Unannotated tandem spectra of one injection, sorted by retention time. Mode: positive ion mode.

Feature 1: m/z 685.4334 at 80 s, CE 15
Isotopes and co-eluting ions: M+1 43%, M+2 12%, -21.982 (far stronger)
M/Z | Abundance
147.0674 | 211
148.0688 | 38
207.0327 | 207
207.0383 | 46
208.0294 | 39
208.0332 | 78
209.0292 | 38
221.0850 | 319
222.0862 | 76
223.0788 | 38
267.0008 | 162
267.9954 | 37
268.0023 | 53
269.0023 | 44
281.0494 | 206
282.0488 | 62
283.0489 | 37
324.9822 | 66
324.9918 | 57
325.9873 | 51
341.0181 | 556
342.0172 | 318
343.0155 | 354
344.0112 | 65
355.0635 | 65
355.0723 | 134
356.0712 | 79
357.0691 | 76
398.9916 | 53
400.9803 | 74
401.9841 | 116
402.9875 | 76
429.0875 | 268
430.0934 | 178
431.0884 | 163
685.4358 | 1000

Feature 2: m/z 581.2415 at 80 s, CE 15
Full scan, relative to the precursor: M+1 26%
M/Z | Abundance
141.0689 | 270
159.0665 | 399
182.1123 | 229
195.1153 | 371
202.1070 | 717
202.1138 | 284
210.1537 | 280
227.0425 | 289
256.1615 | 348
269.1288 | 324
283.2567 | 365
283.2667 | 430
284.2642 | 243
285.1403 | 274
285.1497 | 311
298.1488 | 227
298.1580 | 447
327.9696 | 234
337.0242 | 1000
391.7376 | 252
393.0927 | 289
394.0889 | 477
413.0519 | 255
443.3001 | 440
443.3182 | 391
444.3335 | 234
445.2987 | 413
448.2437 | 220
469.1122 | 253
469.1221 | 251
478.3317 | 238
525.1753 | 864
525.1856 | 356
526.1812 | 422
550.2032 | 270
581.2472 | 641

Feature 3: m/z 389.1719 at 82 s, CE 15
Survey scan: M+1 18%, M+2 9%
M/Z | Abundance
105.0688 | 45
119.0864 | 58
121.9075 | 51
133.1044 | 43
143.0853 | 46
147.1185 | 47
149.0234 | 150
172.1003 | 126
181.9122 | 42
186.1006 | 57
186.1053 | 55
187.1055 | 44
187.1149 | 66
206.1116 | 59
209.1300 | 57
249.7844 | 45
275.1403 | 76
275.1722 | 46
292.2011 | 128
293.1836 | 81
296.2468 | 58
296.3291 | 49
299.8383 | 54
302.1828 | 71
302.1875 | 162
318.0875 | 48
319.1960 | 43
332.1758 | 83
344.1746 | 101
345.1724 | 83
346.1848 | 47
358.1950 | 68
359.1863 | 61
373.2131 | 44
376.2582 | 1000
389.1699 | 258

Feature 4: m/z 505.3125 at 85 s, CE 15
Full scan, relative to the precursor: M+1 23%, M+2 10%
M/Z | Abundance
505.3119 | 1000

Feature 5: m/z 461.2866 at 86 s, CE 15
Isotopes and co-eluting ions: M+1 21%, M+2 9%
M/Z | Abundance
105.0693 | 6
461.2862 | 1000

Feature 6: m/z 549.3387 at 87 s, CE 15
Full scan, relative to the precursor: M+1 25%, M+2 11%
M/Z | Abundance
549.3389 | 1000

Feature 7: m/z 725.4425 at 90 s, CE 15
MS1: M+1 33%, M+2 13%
M/Z | Abundance
724.5015 | 5
725.4427 | 1000
725.5093 | 6

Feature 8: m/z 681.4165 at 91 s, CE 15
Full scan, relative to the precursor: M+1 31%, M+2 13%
M/Z | Abundance
147.0673 | 11
207.0306 | 9
207.0351 | 12
221.0838 | 18
266.9975 | 15
281.0533 | 6
341.0161 | 47
341.0232 | 16
342.0218 | 6
355.0674 | 19
400.9836 | 13
429.0893 | 31
430.0883 | 6
681.4169 | 1000

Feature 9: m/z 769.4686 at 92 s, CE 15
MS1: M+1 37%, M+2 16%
M/Z | Abundance
769.4687 | 1000

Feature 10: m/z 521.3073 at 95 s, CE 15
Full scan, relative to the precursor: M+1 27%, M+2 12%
M/Z | Abundance
107.0856 | 20
109.1021 | 6
111.0439 | 7
111.0800 | 8
112.8961 | 9
116.0731 | 14
119.0873 | 8
126.0240 | 13
131.0854 | 8
143.0878 | 8
145.1005 | 7
148.0055 | 11
173.1343 | 11
178.0611 | 7
178.1276 | 8
186.1048 | 7
191.1804 | 7
209.0132 | 8
223.2089 | 7
224.1726 | 8
242.1128 | 6
266.1684 | 6
282.0545 | 9
284.1869 | 10
319.0255 | 10
385.2791 | 14
389.2831 | 9
400.3204 | 6
421.2311 | 6
435.5024 | 7
451.2844 | 6
467.2449 | 8
470.0602 | 8
498.5299 | 7
504.3109 | 7
521.3077 | 1000

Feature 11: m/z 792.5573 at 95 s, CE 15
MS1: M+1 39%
M/Z | Abundance
170.0580 | 80
623.5024 | 1000
624.5055 | 559
625.5121 | 287
626.5246 | 47
792.5564 | 126

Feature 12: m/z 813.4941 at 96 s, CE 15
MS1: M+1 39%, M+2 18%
M/Z | Abundance
128.8718 | 184
184.0751 | 24
282.2805 | 13
351.2164 | 11
354.2013 | 10
390.0912 | 12
395.2532 | 16
403.1851 | 16
426.2384 | 11
441.1255 | 16
558.2237 | 15
591.2075 | 11
624.3494 | 16
627.3723 | 12
647.5005 | 15
657.0584 | 11
659.5519 | 12
663.8853 | 11
691.0627 | 17
695.3645 | 14
697.3174 | 11
721.2828 | 12
751.4489 | 13
770.6935 | 11
777.1564 | 11
786.6216 | 12
787.3887 | 11
790.4997 | 13
811.5491 | 11
813.4942 | 1000

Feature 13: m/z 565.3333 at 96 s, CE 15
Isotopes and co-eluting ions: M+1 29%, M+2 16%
M/Z | Abundance
110.0748 | 25
123.0813 | 21
123.1159 | 32
124.0856 | 32
149.0631 | 25
155.0871 | 24
175.1134 | 21
191.1819 | 27
197.1275 | 32
203.1707 | 20
229.1927 | 25
272.2042 | 25
283.1209 | 30
311.2943 | 43
328.0807 | 21
337.2585 | 25
345.2141 | 35
349.2255 | 21
351.2149 | 29
353.2231 | 24
359.1454 | 23
368.3416 | 22
398.1104 | 35
429.2939 | 60
449.2741 | 20
465.1682 | 28
485.3035 | 20
492.2930 | 28
521.3434 | 25
525.2817 | 65
546.1935 | 36
549.2824 | 20
550.2861 | 47
550.3005 | 36
550.3414 | 21
565.3336 | 1000

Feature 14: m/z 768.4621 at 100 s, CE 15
M/Z | Abundance
125.0010 | 117
146.9818 | 55
176.9909 | 41
184.0723 | 617
184.0780 | 233
185.0752 | 116
185.0813 | 47
195.0024 | 1000
196.0074 | 34
332.2445 | 46
337.2755 | 43
339.2024 | 37
359.1862 | 34
385.2688 | 44
507.2626 | 45
523.4784 | 38
573.4926 | 47
575.4929 | 62
575.5104 | 119
576.5040 | 71
577.5176 | 142
597.4805 | 202
599.4964 | 89
615.5051 | 36
623.4980 | 33
623.7220 | 34
645.4755 | 191
645.4910 | 259
646.4780 | 105
646.4949 | 77
647.4890 | 40
647.5035 | 80
753.6757 | 51
768.4593 | 483

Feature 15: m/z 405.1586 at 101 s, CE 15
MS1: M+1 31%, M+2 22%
M/Z | Abundance
105.0706 | 388
107.0882 | 1000
117.0728 | 448
119.0862 | 311
126.0221 | 494
129.0706 | 377
131.0844 | 317
135.1174 | 730
147.1201 | 281
150.1275 | 317
155.0912 | 281
157.1017 | 739
159.0823 | 383
160.0777 | 508
161.0967 | 372
163.1441 | 467
170.0915 | 371
171.1171 | 419
173.0842 | 329
183.1228 | 595
192.0510 | 311
195.1193 | 353
199.1497 | 503
209.1319 | 299
211.1454 | 317
224.1521 | 311
253.1947 | 425
256.1620 | 353
281.2163 | 988
303.2194 | 309
310.1931 | 371
346.3543 | 317
349.3103 | 299
387.2776 | 389
391.2634 | 353
392.3115 | 299

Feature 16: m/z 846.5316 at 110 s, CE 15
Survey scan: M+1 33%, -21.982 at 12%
M/Z | Abundance
124.9990 | 54
162.9565 | 24
184.0736 | 692
185.0746 | 24
624.5026 | 32
662.4562 | 37
662.4704 | 22
663.4704 | 72
785.4413 | 32
785.4545 | 32
786.4557 | 353
787.4579 | 529
788.4630 | 241
789.4651 | 59
789.4807 | 74
790.4652 | 30
844.5172 | 81
846.5344 | 1000

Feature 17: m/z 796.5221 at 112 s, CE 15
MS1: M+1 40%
M/Z | Abundance
125.0004 | 50
184.0736 | 995
185.0767 | 39
575.5031 | 35
737.4487 | 604
738.4527 | 251
739.4507 | 77
739.4671 | 42
796.5225 | 1000

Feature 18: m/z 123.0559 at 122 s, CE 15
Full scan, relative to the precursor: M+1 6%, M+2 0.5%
M/Z | Abundance
101.0121 | 48
106.0259 | 27
107.0320 | 38
123.0564 | 1000

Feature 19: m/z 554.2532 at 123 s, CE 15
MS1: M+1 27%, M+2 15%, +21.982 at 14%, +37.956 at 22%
M/Z | Abundance
163.9787 | 43
165.9742 | 16
427.2248 | 27
428.2296 | 15
429.2221 | 27
500.2078 | 17
500.2166 | 42
500.2293 | 19
501.2260 | 16
518.2310 | 244
519.2202 | 14
519.2371 | 64
536.2426 | 418
537.2285 | 19
537.2453 | 114
538.2424 | 63
554.2516 | 1000

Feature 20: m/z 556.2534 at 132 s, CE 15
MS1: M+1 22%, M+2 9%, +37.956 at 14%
M/Z | Abundance
163.0181 | 16
163.9761 | 32
165.9754 | 57
188.0718 | 29
209.1323 | 21
220.0355 | 25
319.2442 | 17
337.2498 | 17
347.3008 | 16
355.2644 | 18
428.2278 | 33
429.2596 | 16
430.2298 | 24
431.2310 | 16
501.2216 | 45
501.2335 | 21
502.2112 | 17
502.2215 | 56
502.2347 | 19
516.2102 | 22
518.2246 | 28
519.2310 | 158
520.2244 | 124
520.2367 | 158
521.2256 | 30
521.2411 | 23
522.2281 | 27
522.2418 | 15
537.2465 | 298
538.2257 | 71
538.2419 | 254
538.2572 | 108
539.2318 | 35
539.2479 | 142
540.2429 | 41
556.2531 | 1000

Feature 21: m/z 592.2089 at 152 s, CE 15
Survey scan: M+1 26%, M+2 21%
M/Z | Abundance
184.0732 | 7
185.0992 | 11
552.3088 | 13
554.2427 | 9
592.2087 | 1000

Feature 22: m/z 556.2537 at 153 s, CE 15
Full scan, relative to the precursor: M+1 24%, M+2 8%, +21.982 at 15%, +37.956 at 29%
M/Z | Abundance
104.1077 | 32
146.0599 | 37
163.9799 | 70
165.9738 | 55
337.2510 | 50
411.2236 | 32
411.2343 | 95
412.2295 | 37
412.2374 | 23
413.2213 | 37
413.2318 | 89
429.2308 | 48
429.2438 | 67
430.2428 | 113
431.2372 | 161
480.4520 | 26
501.2241 | 158
501.2358 | 71
502.2255 | 225
503.2296 | 54
504.2263 | 25
518.2260 | 26
519.2365 | 291
520.2328 | 654
521.2260 | 23
521.2354 | 48
521.2447 | 43
522.2355 | 25
537.2465 | 427
538.2426 | 529
539.2386 | 129
539.2531 | 55
540.2311 | 28
541.3381 | 23
542.2442 | 27
556.2510 | 1000

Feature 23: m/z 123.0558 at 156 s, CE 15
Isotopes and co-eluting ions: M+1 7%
M/Z | Abundance
101.0391 | 19
106.0281 | 24
106.0335 | 24
123.0568 | 1000

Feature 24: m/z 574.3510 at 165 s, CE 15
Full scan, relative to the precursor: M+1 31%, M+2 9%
M/Z | Abundance
137.0748 | 118
147.0674 | 116
170.0576 | 171
180.1310 | 118
184.0736 | 114
187.1443 | 189
188.0722 | 179
205.0973 | 92
209.1300 | 118
209.1358 | 109
213.1645 | 116
277.1435 | 91
337.2533 | 91
366.1051 | 91
368.6656 | 91
396.2275 | 89
412.2614 | 89
435.1891 | 182
446.5419 | 116
451.3351 | 276
451.3440 | 184
453.2065 | 91
458.3532 | 98
460.2868 | 130
482.2731 | 98
486.7059 | 102
510.0474 | 107
510.1689 | 98
513.7791 | 91
518.2222 | 91
523.2339 | 125
534.2806 | 132
543.2876 | 100
550.8800 | 153
559.2206 | 148
574.3565 | 1000

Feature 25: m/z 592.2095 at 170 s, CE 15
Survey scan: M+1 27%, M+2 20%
M/Z | Abundance
592.2090 | 1000

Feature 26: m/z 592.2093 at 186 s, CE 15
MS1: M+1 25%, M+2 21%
M/Z | Abundance
592.2097 | 1000

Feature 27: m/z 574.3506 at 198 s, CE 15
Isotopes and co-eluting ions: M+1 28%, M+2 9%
M/Z | Abundance
104.1091 | 115
131.0858 | 109
147.0666 | 129
159.1192 | 121
173.1356 | 112
184.0701 | 156
184.0754 | 426
185.0350 | 175
188.0734 | 249
191.1497 | 161
235.1540 | 115
320.9825 | 115
345.8507 | 115
360.8788 | 244
382.2148 | 198
399.1783 | 239
401.9967 | 150
415.1687 | 121
415.1821 | 118
417.1840 | 152
432.8019 | 150
451.3339 | 289
453.1972 | 109
468.3477 | 164
481.6712 | 173
492.0370 | 158
494.2943 | 210
529.2742 | 187
533.3124 | 129
542.8607 | 138
548.5176 | 178
558.4106 | 121
560.1925 | 226
560.5555 | 138
565.5540 | 138
574.3552 | 1000

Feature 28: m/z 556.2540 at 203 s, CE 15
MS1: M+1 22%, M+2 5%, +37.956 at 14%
M/Z | Abundance
104.1072 | 34
163.9781 | 103
165.9751 | 87
184.0716 | 27
394.2208 | 26
411.2227 | 75
411.2359 | 78
412.2337 | 338
413.2314 | 304
414.2323 | 56
429.2397 | 245
430.2432 | 483
431.2406 | 517
432.2310 | 25
432.2421 | 69
500.2179 | 29
501.2272 | 307
502.2205 | 531
503.2217 | 154
518.2332 | 23
519.2267 | 149
519.2409 | 333
520.2329 | 710
521.2202 | 32
521.2312 | 65
521.2424 | 90
522.2277 | 45
522.2397 | 27
537.2455 | 415
538.2315 | 147
538.2432 | 479
538.2607 | 71
539.2477 | 242
540.2313 | 24
540.2539 | 24
556.2532 | 1000

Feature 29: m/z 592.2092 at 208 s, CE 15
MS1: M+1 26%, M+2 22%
M/Z | Abundance
184.0753 | 7
592.2098 | 1000

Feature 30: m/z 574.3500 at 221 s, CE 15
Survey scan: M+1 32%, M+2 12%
M/Z | Abundance
125.1208 | 480
132.0827 | 279
157.0961 | 266
159.1173 | 305
170.0802 | 279
173.1308 | 331
184.0696 | 326
184.0744 | 1000
184.9681 | 327
185.0997 | 286
295.2115 | 298
333.2311 | 279
344.1633 | 337
415.1755 | 436
417.1709 | 279
417.1847 | 629
435.1940 | 376
443.4211 | 266
451.3273 | 275
451.3403 | 796
454.7463 | 422
493.8282 | 350
494.2817 | 260
495.8966 | 298
513.0600 | 402
519.0461 | 448
527.7840 | 493
530.3223 | 298
536.4733 | 266
541.4504 | 376
542.1846 | 591
556.3388 | 422
557.1240 | 331
559.4049 | 395
574.3419 | 569
574.3571 | 583

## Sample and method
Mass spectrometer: Waters SYNAPT G2-S
